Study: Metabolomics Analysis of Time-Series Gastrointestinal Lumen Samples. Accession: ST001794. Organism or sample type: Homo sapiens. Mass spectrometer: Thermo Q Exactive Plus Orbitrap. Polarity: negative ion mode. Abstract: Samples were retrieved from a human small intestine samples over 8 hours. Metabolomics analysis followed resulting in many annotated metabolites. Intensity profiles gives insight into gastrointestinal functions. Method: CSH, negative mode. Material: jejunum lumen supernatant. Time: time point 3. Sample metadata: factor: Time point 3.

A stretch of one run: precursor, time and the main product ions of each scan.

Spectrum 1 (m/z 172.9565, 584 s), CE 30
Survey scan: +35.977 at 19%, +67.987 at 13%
154.9458  1.000
172.9565  0.198

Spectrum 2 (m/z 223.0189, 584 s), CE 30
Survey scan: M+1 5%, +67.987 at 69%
99.0048  0.047
141.0154  1.000
141.0517  0.029

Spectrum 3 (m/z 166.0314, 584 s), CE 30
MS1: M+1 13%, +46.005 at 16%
76.9685  0.980
77.0767  0.906
93.1312  1.000

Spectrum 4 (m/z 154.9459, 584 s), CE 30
72.9916  0.166
73.0277  0.014
113.8447  0.012
154.9459  1.000

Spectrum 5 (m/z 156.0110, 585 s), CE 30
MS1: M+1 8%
78.9716  0.028
79.9794  0.038
92.0490  0.487
156.0110  1.000

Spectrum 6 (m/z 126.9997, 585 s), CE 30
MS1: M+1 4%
75.6770  1.000
119.9053  0.867

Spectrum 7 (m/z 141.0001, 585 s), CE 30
83.2429  0.900
83.7063  0.924
125.3931  1.000

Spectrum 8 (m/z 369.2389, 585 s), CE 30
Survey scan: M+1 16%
71.5946  0.534
74.3270  0.574
100.1876  0.743
112.9845  0.641
201.8869  1.000
293.2932  0.684

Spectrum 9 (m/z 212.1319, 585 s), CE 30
92.0491  0.286
134.0266  0.062
136.0421  0.255
141.0000  0.337
146.0959  0.500
148.1117  1.000
156.0110  0.247

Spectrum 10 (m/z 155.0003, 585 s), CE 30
72.9917  1.000
73.0280  0.148
80.3494  0.080
127.3811  0.070
134.3362  0.080
140.4572  0.072

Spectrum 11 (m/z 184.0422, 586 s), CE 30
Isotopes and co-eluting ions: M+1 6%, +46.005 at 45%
76.9685  0.055
94.9791  0.042
101.9774  0.009
166.0317  0.088
182.0262  0.016
184.0422  1.000

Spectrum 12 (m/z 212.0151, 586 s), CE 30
92.0490  0.296
134.0266  0.054
136.0424  0.266
140.9999  0.301
146.0961  0.447
148.1117  1.000
156.0109  0.197

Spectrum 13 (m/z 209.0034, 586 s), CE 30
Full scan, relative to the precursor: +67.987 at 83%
76.9681  0.039
84.9892  0.039
99.0045  0.030
103.9301  0.027
126.9998  1.000
127.0357  0.032
141.0151  0.185
166.9826  0.051
191.0561  0.049
193.8513  0.029
203.1648  0.024

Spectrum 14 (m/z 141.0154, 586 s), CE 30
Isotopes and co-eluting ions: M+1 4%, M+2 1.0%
122.7537  1.000

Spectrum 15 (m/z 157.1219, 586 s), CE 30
75.0071  0.270
89.0226  0.095
93.0522  0.107
98.9375  0.252
113.0956  0.027
113.9247  0.969
114.9326  0.036
130.0396  0.022
157.1218  1.000

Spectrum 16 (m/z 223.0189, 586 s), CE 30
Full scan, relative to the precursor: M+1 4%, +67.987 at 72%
99.0050  0.035
141.0154  1.000
141.0524  0.026

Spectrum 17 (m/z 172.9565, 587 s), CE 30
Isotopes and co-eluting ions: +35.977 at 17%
154.9458  1.000
172.9565  0.201

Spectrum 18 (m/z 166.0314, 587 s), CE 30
74.4610  0.899
148.0207  1.000

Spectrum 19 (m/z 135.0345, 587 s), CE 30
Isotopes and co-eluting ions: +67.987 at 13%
77.8835  0.842
79.0813  0.795
84.9307  0.884
99.8989  0.754
102.8760  0.844
112.0396  1.000
112.0491  0.717
112.9399  0.882

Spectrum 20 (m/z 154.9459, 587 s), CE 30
72.9915  0.163
73.0277  0.025
92.0491  0.016
154.9459  1.000

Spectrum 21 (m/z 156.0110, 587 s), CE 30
78.9716  0.033
79.9794  0.032
92.0490  0.482
156.0109  1.000

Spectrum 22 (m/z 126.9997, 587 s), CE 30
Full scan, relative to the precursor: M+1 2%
109.5636  0.872
113.6175  1.000

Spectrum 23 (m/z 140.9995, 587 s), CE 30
83.9190  0.969
110.0848  1.000
114.3101  0.958

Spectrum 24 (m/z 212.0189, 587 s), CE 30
92.0489  0.317
134.0267  0.060
136.0423  0.224
140.9998  0.357
146.0959  0.442
148.1116  1.000
156.0108  0.200

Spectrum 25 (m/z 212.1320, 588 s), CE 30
92.0490  0.325
134.0265  0.058
136.0421  0.222
141.0000  0.303
146.0959  0.473
148.1117  1.000
156.0109  0.218
212.1344  0.071

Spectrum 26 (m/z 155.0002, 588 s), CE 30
72.9915  1.000
73.0278  0.107
123.7343  0.066

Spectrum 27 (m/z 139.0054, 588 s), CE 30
86.0926  0.045
96.9585  1.000
99.9095  0.035
139.0055  0.340

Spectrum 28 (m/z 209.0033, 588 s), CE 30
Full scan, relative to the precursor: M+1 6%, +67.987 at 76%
76.9684  0.051
84.9889  0.042
126.9998  1.000
127.0353  0.037
141.0155  0.271
166.9816  0.029
172.0643  0.024
191.0553  0.042

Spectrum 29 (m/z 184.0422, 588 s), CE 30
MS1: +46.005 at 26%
76.9684  0.055
80.0280  0.008
93.9489  0.008
94.9791  0.037
141.8655  0.008
166.0317  0.088
182.0262  0.021
184.0422  1.000

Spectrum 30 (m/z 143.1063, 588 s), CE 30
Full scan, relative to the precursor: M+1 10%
112.9553  0.189
138.1445  0.216
143.1069  1.000

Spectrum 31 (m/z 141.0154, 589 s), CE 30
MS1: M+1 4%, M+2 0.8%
83.5126  0.992
89.6555  1.000
111.7020  0.954

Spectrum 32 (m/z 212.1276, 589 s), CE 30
92.0490  0.278
134.0267  0.048
136.0419  0.227
140.9999  0.313
146.0960  0.466
148.1116  1.000
156.0110  0.207

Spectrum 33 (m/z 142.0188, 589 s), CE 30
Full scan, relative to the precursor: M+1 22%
94.1525  0.922
129.5445  1.000

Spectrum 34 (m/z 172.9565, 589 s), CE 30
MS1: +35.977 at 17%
154.9458  1.000
172.9565  0.191

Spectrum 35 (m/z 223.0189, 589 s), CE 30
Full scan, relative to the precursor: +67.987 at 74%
99.0049  0.044
141.0154  1.000

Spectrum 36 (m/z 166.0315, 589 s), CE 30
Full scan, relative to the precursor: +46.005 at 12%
74.3564  0.813
101.1094  1.000
104.2483  0.920
115.4049  0.934
148.0222  0.898
159.5620  0.969

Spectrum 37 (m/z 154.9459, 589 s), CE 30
72.9916  0.166
95.0485  0.013
139.0754  0.013
154.9459  1.000

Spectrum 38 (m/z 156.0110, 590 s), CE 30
78.9716  0.028
79.9794  0.030
92.0490  0.451
156.0110  1.000

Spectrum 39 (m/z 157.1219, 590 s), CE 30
75.0072  0.247
89.0227  0.129
93.0523  0.117
96.9745  0.023
98.9377  0.237
100.9671  0.024
113.0956  0.035
113.9247  1.000
140.9056  0.024
157.1219  0.909

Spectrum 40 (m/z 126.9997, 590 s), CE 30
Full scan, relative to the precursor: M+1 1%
126.9038  1.000
127.1660  0.197

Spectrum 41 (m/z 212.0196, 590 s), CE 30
92.0490  0.313
134.0266  0.055
136.0419  0.217
141.0000  0.333
146.0960  0.493
148.1117  1.000
156.0110  0.220

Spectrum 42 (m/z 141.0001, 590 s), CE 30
102.0914  0.871
103.4554  1.000

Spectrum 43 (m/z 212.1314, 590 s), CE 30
92.0490  0.309
134.0271  0.057
136.0423  0.235
141.0001  0.325
146.0960  0.527
148.1117  1.000
156.0110  0.223

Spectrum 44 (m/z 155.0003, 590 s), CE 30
72.9915  1.000
73.0277  0.116
92.7469  0.073
151.7406  0.075

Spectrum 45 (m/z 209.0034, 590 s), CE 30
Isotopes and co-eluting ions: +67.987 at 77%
84.9893  0.045
94.9784  0.029
126.9998  1.000
127.0363  0.029
141.0154  0.212
153.0300  0.026
166.9827  0.027
191.0551  0.048
200.1316  0.089

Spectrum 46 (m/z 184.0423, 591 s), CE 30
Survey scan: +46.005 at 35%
72.0830  0.006
76.9685  0.051
87.0072  0.008
94.9790  0.036
166.0314  0.080
182.0262  0.012
184.0422  1.000

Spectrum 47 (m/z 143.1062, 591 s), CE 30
79.1614  0.173
82.2057  0.190
89.4393  0.157
110.8467  0.176
143.1066  1.000

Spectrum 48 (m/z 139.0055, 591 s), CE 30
96.9585  1.000
108.0423  0.052
139.0056  0.282

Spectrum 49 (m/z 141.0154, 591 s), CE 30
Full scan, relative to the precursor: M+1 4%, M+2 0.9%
73.0056  0.873
78.0847  0.713
83.0434  0.918
91.8838  0.831
106.0377  0.797
107.9823  1.000
125.1351  0.870
131.9212  0.872

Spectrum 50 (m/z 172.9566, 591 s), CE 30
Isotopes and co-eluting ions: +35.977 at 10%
154.9458  1.000
172.9565  0.211

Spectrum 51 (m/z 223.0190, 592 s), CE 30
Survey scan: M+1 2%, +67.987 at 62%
99.0048  0.046
141.0154  1.000
141.0521  0.039

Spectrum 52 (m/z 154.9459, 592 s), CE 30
72.9916  0.143
73.0277  0.018
94.3351  0.011
130.2067  0.012
154.9458  1.000

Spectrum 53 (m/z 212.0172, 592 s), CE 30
92.0490  0.335
134.0265  0.055
136.0421  0.200
140.9999  0.327
146.0960  0.518
148.1117  1.000
156.0109  0.210

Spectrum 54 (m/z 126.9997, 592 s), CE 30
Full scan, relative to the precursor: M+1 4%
77.7378  0.893
79.6963  0.732
85.6912  0.847
86.0443  1.000
90.9710  0.814
105.6473  0.772

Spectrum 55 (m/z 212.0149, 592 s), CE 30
92.0489  0.293
134.0264  0.059
136.0422  0.227
141.0000  0.287
146.0959  0.455
148.1117  1.000
156.0110  0.215
212.0110  0.062

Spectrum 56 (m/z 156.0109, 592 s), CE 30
78.9721  0.017
79.9797  0.029
92.0490  0.477
156.0110  1.000

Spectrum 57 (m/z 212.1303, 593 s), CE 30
92.0490  0.338
136.0423  0.232
141.0000  0.379
146.0962  0.541
148.1116  1.000
156.0109  0.257

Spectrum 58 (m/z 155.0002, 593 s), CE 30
72.9916  1.000
73.0278  0.282
145.0212  0.073

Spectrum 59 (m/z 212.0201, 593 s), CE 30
92.0490  0.312
134.0267  0.062
136.0422  0.230
140.9999  0.326
146.0959  0.469
148.1117  1.000
156.0110  0.196

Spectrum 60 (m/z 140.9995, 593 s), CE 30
88.2375  1.000
94.3745  0.895
112.0800  0.797
114.3141  0.978

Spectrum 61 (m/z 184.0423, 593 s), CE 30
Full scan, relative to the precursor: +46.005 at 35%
76.9684  0.043
94.9790  0.035
124.9147  0.007
166.0319  0.090
182.0272  0.017
184.0421  1.000

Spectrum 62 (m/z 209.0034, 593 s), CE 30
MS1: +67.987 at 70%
76.9687  0.032
83.0191  0.024
84.9894  0.028
99.0047  0.027
102.9551  0.025
126.9997  1.000
127.0358  0.036
141.0152  0.271
150.1325  0.024
161.0051  0.024
166.9815  0.038
191.0544  0.029
203.9160  0.022

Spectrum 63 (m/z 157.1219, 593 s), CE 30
75.0072  0.289
89.0228  0.120
93.0521  0.093
98.9376  0.226
113.0960  0.034
113.9247  1.000
114.9325  0.031
157.1220  0.952

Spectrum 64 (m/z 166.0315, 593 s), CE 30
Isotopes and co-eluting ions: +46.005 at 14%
97.9746  0.855
161.2380  1.000

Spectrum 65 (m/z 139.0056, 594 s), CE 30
96.9586  1.000
136.8051  0.051
139.0052  0.259

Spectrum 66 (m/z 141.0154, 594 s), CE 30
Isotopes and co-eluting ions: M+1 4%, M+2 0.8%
126.0198  1.000
128.3434  0.967

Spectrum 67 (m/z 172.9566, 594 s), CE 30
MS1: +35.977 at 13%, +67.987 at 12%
154.9458  1.000
172.9565  0.201

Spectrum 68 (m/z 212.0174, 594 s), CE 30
92.0489  0.287
136.0420  0.226
141.0000  0.336
146.0959  0.472
148.1116  1.000
156.0109  0.242
212.0138  0.068

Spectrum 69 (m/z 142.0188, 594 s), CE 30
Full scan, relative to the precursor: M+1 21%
82.2279  1.000
95.3545  0.906
118.8869  0.972
135.8461  0.918

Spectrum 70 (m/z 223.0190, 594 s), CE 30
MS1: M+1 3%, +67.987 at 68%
99.0049  0.033
141.0153  1.000
141.0513  0.032

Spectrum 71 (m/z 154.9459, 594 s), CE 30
72.9915  0.202
73.0279  0.023
150.0176  0.015
154.9459  1.000

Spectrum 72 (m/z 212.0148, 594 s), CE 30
92.0490  0.300
134.0266  0.067
136.0422  0.210
140.9999  0.338
146.0961  0.471
148.1116  1.000
156.0111  0.200

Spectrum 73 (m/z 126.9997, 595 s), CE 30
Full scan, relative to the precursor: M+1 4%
99.0053  1.000

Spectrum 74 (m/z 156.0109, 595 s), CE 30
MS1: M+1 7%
78.9719  0.031
79.9795  0.031
92.0490  0.479
156.0110  1.000

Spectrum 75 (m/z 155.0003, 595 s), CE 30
72.9915  1.000
73.0279  0.069
87.0077  0.058
90.8603  0.061
94.9793  0.071
110.8548  0.070
121.1094  0.056

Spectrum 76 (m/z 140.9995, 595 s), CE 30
80.2245  0.881
116.0577  1.000
123.8116  0.799

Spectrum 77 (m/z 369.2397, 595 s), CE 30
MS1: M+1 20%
80.7870  0.920
85.2830  0.865
87.9893  0.817
132.2924  0.934
143.9752  1.000
218.7530  0.858
292.3859  0.934

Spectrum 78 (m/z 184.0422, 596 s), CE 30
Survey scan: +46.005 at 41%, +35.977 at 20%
76.9687  0.058
94.9787  0.030
166.0316  0.089
182.0264  0.009
184.0422  1.000

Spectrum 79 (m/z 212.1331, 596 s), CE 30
92.0490  0.314
134.0264  0.050
136.0421  0.256
140.9998  0.323
146.0960  0.467
148.1117  1.000
156.0110  0.201

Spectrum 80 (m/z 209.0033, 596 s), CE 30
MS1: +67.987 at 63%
84.9894  0.028
92.8714  0.027
99.0050  0.041
121.0283  0.025
126.9996  1.000
141.0150  0.213
166.9822  0.039

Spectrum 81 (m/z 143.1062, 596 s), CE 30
127.4543  0.155
143.1066  1.000

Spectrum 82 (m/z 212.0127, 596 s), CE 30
92.0490  0.319
136.0421  0.216
140.9999  0.308
146.0960  0.439
148.1116  1.000
156.0108  0.214

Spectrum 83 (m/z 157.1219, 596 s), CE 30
75.0071  0.257
89.0227  0.109
92.0493  0.035
93.0522  0.055
98.9375  0.208
113.0957  0.080
113.9247  1.000
114.9328  0.031
128.8331  0.024
157.1219  0.963

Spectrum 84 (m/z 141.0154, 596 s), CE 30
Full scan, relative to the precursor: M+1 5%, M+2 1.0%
72.7268  0.863
84.5444  1.000
98.1221  0.812

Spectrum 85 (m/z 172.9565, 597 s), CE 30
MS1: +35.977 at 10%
76.9685  0.021
154.9458  1.000
172.9565  0.215

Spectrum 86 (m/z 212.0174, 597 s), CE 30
92.0490  0.280
134.0265  0.045
136.0421  0.223
141.0000  0.293
146.0960  0.485
148.1116  1.000
156.0110  0.213
212.0177  0.052

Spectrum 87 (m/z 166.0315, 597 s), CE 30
75.9610  0.960
76.2171  0.662
76.9686  1.000
91.7944  0.724
95.3845  0.767
98.4252  0.814

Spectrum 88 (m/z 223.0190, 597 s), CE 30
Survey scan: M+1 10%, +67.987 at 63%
99.0048  0.041
141.0154  1.000
141.0518  0.032

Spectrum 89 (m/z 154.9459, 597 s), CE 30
72.9916  0.155
73.0280  0.021
79.9271  0.017
80.1121  0.014
98.9813  0.015
154.9459  1.000

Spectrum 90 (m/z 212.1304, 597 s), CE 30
92.0491  0.327
134.0263  0.051
136.0421  0.267
141.0000  0.356
146.0960  0.489
148.1117  1.000
156.0111  0.229

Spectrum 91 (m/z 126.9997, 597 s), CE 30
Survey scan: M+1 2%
73.5068  0.873
98.2156  1.000
